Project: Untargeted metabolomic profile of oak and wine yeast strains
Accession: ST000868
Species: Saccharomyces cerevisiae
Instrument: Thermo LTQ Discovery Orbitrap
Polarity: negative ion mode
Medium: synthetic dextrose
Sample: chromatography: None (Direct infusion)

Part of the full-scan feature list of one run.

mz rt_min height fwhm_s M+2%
655.304 0.64 3.0e5 4 -
163.840 0.64 7.6e4 5 -
163.860 0.64 6.6e4 8 -
654.940 0.64 5.5e4 6 -
785.852 0.64 4.4e4 3 -
94.981 0.65 2.9e4 4 -
656.003 0.66 3.1e5 8 -
656.114 0.66 2.2e5 3 -
655.905 0.66 2.1e5 1 -
72.892 0.66 5.7e4 10 -
196.416 0.66 2.6e4 14 -
163.962 0.67 1.2e5 2 -
485.949 0.67 4.9e4 3 -
119.108 0.67 2.8e4 8 -
655.951 0.68 3.2e5 2 -
655.731 0.68 3.0e5 4 -
656.170 0.68 9.9e4 5 -
163.914 0.68 7.5e4 3 -
679.511 0.68 6.3e4 4 -
655.197 0.69 2.0e5 3 -
72.796 0.69 3.4e4 2 -
163.794 0.69 3.0e4 2 -
655.290 0.70 3.4e5 2 -
163.832 0.70 9.8e4 6 -
654.836 0.70 7.6e4 3 -
72.821 0.70 6.8e4 5 -
72.815 0.70 5.1e4 6 -
195.702 0.71 5.5e4 5 -
72.842 0.72 6.7e4 3 -
72.862 0.72 6.2e4 6 -
